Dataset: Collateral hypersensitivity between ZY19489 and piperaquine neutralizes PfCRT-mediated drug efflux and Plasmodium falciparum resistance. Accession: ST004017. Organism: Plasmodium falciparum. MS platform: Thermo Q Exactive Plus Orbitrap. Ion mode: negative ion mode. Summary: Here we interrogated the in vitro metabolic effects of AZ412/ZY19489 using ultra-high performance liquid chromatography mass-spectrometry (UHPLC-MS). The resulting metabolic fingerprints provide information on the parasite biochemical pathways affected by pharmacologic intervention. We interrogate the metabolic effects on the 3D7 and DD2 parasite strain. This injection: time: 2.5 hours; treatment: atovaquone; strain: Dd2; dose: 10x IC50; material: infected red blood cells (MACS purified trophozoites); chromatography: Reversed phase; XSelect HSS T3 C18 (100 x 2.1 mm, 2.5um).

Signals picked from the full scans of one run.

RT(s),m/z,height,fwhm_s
1112,362.198,1.7e5,7
1112,522.356,1.7e5,5
1112,406.280,1.4e5,6
1112,340.177,1.1e5,45
1112,324.255,9.4e4,9
1112,539.424,9.1e4,3
1112,468.345,7.8e4,17
1112,359.183,7.7e4,5
1112,339.193,7.7e4,7
1112,495.326,7.7e4,2
1112,370.261,7.4e4,9
1112,554.382,7.1e4,11
1112,307.167,6.7e4,8
1113,252.197,3.6e5,5
1113,367.297,3.0e5,6
1113,481.310,2.8e5,4
1113,358.278,2.1e5,5
1113,285.183,1.9e5,13
1113,525.409,1.8e5,4
1113,348.182,1.8e5,6
1113,327.266,1.8e5,5
1113,271.167,1.5e5,5
1113,320.151,1.4e5,5
1113,312.146,1.3e5,5
1113,352.250,8.9e4,5
1113,331.180,8.6e4,5
1113,333.196,8.2e4,6
1113,405.284,7.6e4,7
1113,368.172,7.1e4,7
1113,314.179,7.1e4,4
1113,594.414,7.1e4,4
1113,470.397,6.8e4,7
1113,264.124,6.8e4,13
1113,307.240,1.3e5,5
1113,293.140,1.2e5,14
1113,354.157,6.9e4,6
1114,451.319,2.3e5,5
1114,286.203,2.2e5,15
1114,340.286,2.0e5,5
1114,468.309,1.9e5,5
1114,342.266,1.2e5,5
1114,495.418,1.1e5,6
1114,313.120,8.6e4,5
1114,311.271,6.6e4,4
1114,304.177,3.2e5,7
1114,536.371,1.4e5,8
1114,452.314,1.2e5,6
1114,257.140,1.1e5,5
1114,251.166,9.7e4,4
1114,436.319,9.4e4,5
1114,336.255,8.9e4,5
1114,429.334,6.6e4,11
1115,301.177,5.9e5,5
1115,314.162,1.7e5,8
1115,348.219,1.6e5,7
1115,385.182,1.2e5,7
1115,313.178,1.1e5,5
1115,386.178,1.1e5,7
1115,400.308,7.9e4,7
1115,314.271,7.3e4,7
1116,251.177,2.8e5,6
1116,344.167,2.3e5,8
1116,293.188,2.0e5,5
1116,343.171,1.8e5,8
1116,520.377,1.4e5,5
1116,345.196,1.1e5,5
1116,535.318,9.6e4,5
1116,937.243,9.4e4,6
1116,534.322,8.5e4,6
1116,297.960,8.0e4,4
1116,511.318,7.0e4,5
1116,388.174,6.6e4,9
1116,421.308,3.7e5,5
1116,354.266,3.5e5,11
1116,281.140,1.8e5,5
1116,262.182,1.4e5,7
1116,292.155,1.1e5,12
1117,283.175,2.3e5,12
1117,411.324,7.0e4,18
1117,337.250,9.3e4,12
1119,298.167,3.5e5,5
1119,267.208,2.6e5,6
1119,438.287,1.9e5,4
1119,351.266,5.6e5,6
1119,352.177,3.8e5,6
1119,439.319,2.0e5,11
1119,372.251,1.7e5,5
1119,312.230,1.5e5,6
1119,324.146,1.2e5,7
1119,475.355,1.1e5,4
1119,453.334,1.0e5,14
1119,296.224,8.2e4,7
1120,453.298,5.1e5,5
1120,333.154,2.9e5,5
1120,334.186,1.8e5,12
1120,368.318,1.8e5,5
1120,332.158,1.3e5,5
1120,491.350,1.3e5,5
1120,440.303,1.0e5,5
1120,456.298,9.9e4,5
1120,475.280,9.1e4,4
1120,335.170,4.3e5,6
1120,296.151,2.7e5,6
1120,454.330,2.7e5,5
1120,256.192,2.5e5,5
1120,334.173,2.1e5,5
1120,326.215,1.9e5,5
1120,595.397,1.8e5,5
1120,439.355,1.6e5,11
1120,471.308,1.6e5,5
1120,527.371,1.5e5,6
1120,526.339,1.5e5,4
1120,454.282,1.4e5,4
1120,511.376,1.4e5,11
1120,540.366,1.3e5,8
1120,508.376,1.2e5,6
1120,610.408,1.2e5,4
1120,333.219,1.1e5,5
1120,406.243,1.0e5,8
1120,333.189,8.7e4,12
1120,493.365,7.9e4,5
1120,470.313,7.4e4,4
1120,346.201,6.8e4,6
1121,542.382,6.0e5,5
1121,528.355,5.8e5,3
1121,349.196,4.7e5,6
1121,525.355,4.3e5,5
1121,470.324,4.1e5,5
1121,334.180,3.9e5,6
1121,361.199,2.9e5,5
1121,348.201,2.7e5,12
1121,473.324,2.5e5,4
1121,487.351,1.3e5,4
1121,495.381,1.2e5,5
1121,541.387,1.2e5,5
1121,526.387,1.2e5,9
1121,537.308,1.2e5,4
1121,369.226,1.0e5,6
1121,581.418,9.9e4,9
1121,518.313,9.5e4,5
1121,279.148,9.4e4,6
1121,472.340,8.6e4,5
1121,307.166,2.6e5,5
1121,432.220,1.6e5,6
1121,551.334,1.5e5,5
1121,431.223,1.2e5,5
1121,476.226,7.5e4,6
1121,596.429,6.7e4,6
1122,606.366,4.0e5,5
1122,403.231,3.8e5,6
1122,534.308,2.0e5,6
1122,567.402,8.2e4,5
1122,475.230,7.3e4,6
1123,343.132,2.1e5,6
1123,298.240,7.8e4,6
1123,374.217,1.6e5,7
1123,428.314,1.3e5,9
1123,373.220,7.1e4,6
1123,368.293,6.9e4,5
1124,415.355,2.2e5,8
1124,267.161,1.9e5,5
1124,326.162,1.3e5,21
1124,331.225,8.6e4,26
1124,298.275,5.2e5,6
1124,352.214,4.0e5,6
1124,425.339,3.6e5,6
1124,457.402,2.8e5,28
1124,294.244,1.0e5,7
1124,410.219,7.8e4,50
1124,313.250,7.6e4,14
1125,401.339,2.4e5,9
1125,295.240,1.3e5,6
1125,374.181,6.9e4,4
1126,354.193,3.6e5,6
1126,321.182,1.7e5,5
1126,368.172,1.0e5,12
1126,255.161,6.8e4,5
1126,337.287,2.4e5,6
1126,332.209,6.5e4,17
1127,469.366,3.5e5,9
1127,342.193,2.5e5,27
1127,344.208,1.7e5,53
1127,254.213,1.2e5,6
1127,266.104,1.0e5,6
1127,332.165,9.6e4,18
1127,305.159,7.7e4,5
1127,319.216,6.9e4,5
1127,363.193,6.7e4,6
1127,342.213,6.7e4,5
1127,509.360,3.1e5,6
1127,396.218,2.1e5,5
1127,395.222,1.6e5,5
1127,409.344,1.4e5,12
1127,362.181,1.1e5,7
1127,510.392,7.0e4,8
1127,320.182,6.6e4,6
1127,410.234,6.5e4,5
1129,347.205,1.1e5,7
1129,369.313,1.1e5,8
1129,525.392,8.9e4,5
1129,277.145,1.2e5,6
1129,404.281,1.1e5,9
1129,339.146,9.0e4,4
1129,370.297,6.7e4,5
1130,347.211,7.7e4,10
1130,362.198,6.1e5,6
1130,267.208,4.9e5,5
1130,428.350,2.3e5,6
1130,255.172,2.1e5,10
1130,346.167,1.4e5,7
1130,302.161,1.1e5,8
1131,284.151,5.2e5,6
1131,294.208,3.1e5,6
1131,330.193,2.8e5,14
1131,299.198,1.8e5,12
1131,295.156,1.7e5,6
1131,312.229,9.9e4,6
1131,327.266,1.7e5,6
1131,296.223,6.8e4,10
1132,269.140,1.2e5,6
1132,308.151,6.5e4,5
1133,278.140,2.1e5,5
1133,334.167,1.6e5,6
1133,305.188,1.0e5,15
1133,372.203,9.6e4,19
1133,356.228,8.7e4,26
1133,291.208,8.3e4,8
1133,253.145,6.0e5,11
1133,264.161,2.9e5,9
1133,335.198,2.7e5,6
1133,338.271,1.8e5,8
1133,522.356,1.4e5,9
1133,331.180,1.4e5,11
1133,354.302,1.2e5,9
1133,352.286,1.1e5,6
1133,337.178,8.8e4,6
1133,389.288,8.1e4,20
1133,411.240,7.8e4,4
1133,310.239,7.5e4,18
1133,458.405,7.4e4,28
1134,291.172,2.1e5,5
1134,336.182,2.1e5,23
1134,353.050,2.6e5,5
1134,282.148,1.4e5,5
1134,448.327,8.8e4,4
1135,292.177,2.7e5,6
1135,360.182,1.3e5,7
1135,473.324,1.2e5,6
1135,434.311,8.0e4,10
1136,252.161,5.2e5,21
1136,325.214,3.8e5,16
1136,536.371,2.2e5,6
1136,325.178,1.6e5,8
1136,329.282,1.2e5,5
1136,344.172,8.1e4,8
1136,470.324,7.8e4,9
1136,294.219,7.6e4,5
1136,358.205,7.1e4,8
1136,374.198,6.6e4,10
1136,487.340,2.9e5,4
1136,484.340,1.6e5,5
1136,329.170,9.9e4,5
1136,316.169,7.8e4,16
1136,374.178,7.7e4,4
1136,279.161,7.7e4,15
1136,365.281,7.3e4,6
1137,345.189,5.7e5,5
1137,481.329,2.9e5,4
1137,322.164,2.2e5,5
1137,523.376,1.9e5,5
1137,357.277,1.6e5,6
1137,521.360,1.5e5,5
1137,467.313,1.4e5,6
1137,543.366,1.1e5,7
1137,464.314,7.4e4,2
1137,373.141,7.2e4,5
1137,300.182,5.3e5,10
1137,537.355,2.4e5,5
1137,341.986,2.2e5,5
1137,539.371,1.7e5,6
1137,937.243,1.3e5,6
1137,553.387,1.1e5,5
1137,254.213,1.0e5,6
1137,538.387,9.1e4,6
1137,360.201,7.9e4,9
1137,483.345,7.7e4,9
1137,551.371,7.7e4,8
1137,268.229,7.2e4,6
1137,541.387,6.8e4,6
1137,609.414,6.8e4,8
1137,550.387,6.6e4,5
1138,341.209,4.8e5,6
1138,280.156,2.8e5,16
1138,310.167,2.8e5,39
1138,277.193,1.4e5,15
1138,360.293,1.4e5,11
1138,416.228,1.2e5,6
1138,607.398,1.2e5,5
1138,498.356,9.7e4,5
1138,519.345,9.4e4,5
1138,451.319,9.2e4,9
1138,386.218,9.0e4,18
1138,595.398,8.2e4,8
1138,309.171,8.1e4,13
1138,359.170,7.9e4,5
1138,557.382,7.7e4,4
1138,577.387,7.3e4,7
1138,257.187,4.9e5,7
1138,401.215,4.3e5,6
1138,580.470,3.5e5,5
1138,366.193,1.5e5,34
1138,593.382,1.4e5,5
1138,388.271,1.3e5,5
1138,430.204,1.2e5,6
1138,592.397,9.6e4,8
1138,429.208,9.4e4,6
1138,554.382,9.1e4,6
1139,392.209,2.3e5,6
1139,636.497,1.3e5,5
1139,540.402,9.0e4,9
1139,356.281,7.2e4,10
1139,271.156,7.0e4,22
1139,404.300,7.0e4,12
1140,420.276,1.9e5,4
1140,383.292,1.6e5,6
1140,293.164,1.3e5,6
1140,422.292,8.8e4,7
1140,314.154,6.9e4,3
1140,375.279,6.1e5,6
1140,385.308,5.7e5,8
1140,566.455,1.7e5,6
1140,292.156,1.3e5,48
1140,372.276,1.1e5,9
1140,423.287,8.0e4,15
1140,384.313,7.3e4,10
1140,277.169,6.5e4,3
1141,312.182,6.6e5,33
1141,301.214,5.2e5,6
1141,412.271,2.1e5,11
1141,376.177,1.4e5,5
1141,271.203,1.3e5,19
1141,427.355,1.1e5,13
1141,535.449,1.1e5,4
1141,402.342,7.2e4,8
1141,596.429,7.1e4,8
1141,452.303,6.7e4,2
1141,453.371,6.8e5,6
1141,370.224,4.5e5,6
1141,395.292,4.0e5,8
1141,393.350,3.8e5,7
1141,318.905,3.7e5,5
1141,308.187,3.5e5,37
1141,316.908,2.8e5,5
1141,935.227,2.7e5,6
1141,429.298,2.3e5,6
1141,335.211,2.3e5,6
1141,320.902,1.7e5,5
1141,441.334,1.5e5,6
1141,342.265,9.1e4,5
1141,483.381,8.7e4,11
1141,406.243,8.5e4,10
1141,533.433,8.1e4,3
1141,387.251,7.8e4,40
1141,337.209,7.5e4,5
1141,318.229,6.9e4,4
1142,467.110,1.1e5,5
1142,309.255,7.3e4,5
1142,297.183,7.3e4,8
1143,299.234,4.2e5,8
1143,303.193,3.5e5,6
1143,424.308,3.3e5,6
1143,401.339,3.1e5,9
1143,328.177,2.6e5,8
1143,579.403,1.5e5,9
1143,470.397,7.5e4,8
1144,509.360,3.5e5,6
1144,382.308,2.3e5,5
1144,471.381,1.4e5,8
1144,413.339,1.3e5,10
1144,581.418,1.2e5,6
1144,493.366,1.1e5,6
1144,347.187,9.3e4,4
1144,318.185,6.0e5,6
1144,388.246,2.6e5,8
1144,353.318,2.3e5,7
1144,426.323,1.3e5,9
1144,386.328,1.3e5,6
1144,443.386,8.8e4,8
1144,345.204,7.8e4,7
1145,565.423,2.8e5,4
1145,524.371,1.7e5,5
1145,369.981,1.7e5,5
1145,393.240,1.5e5,34
1145,347.181,1.4e5,5
1145,269.140,1.2e5,8
1145,387.324,1.1e5,6
1145,442.318,9.8e4,7
1145,299.150,9.2e4,5
1145,424.355,8.7e4,9
1145,362.235,7.8e4,8
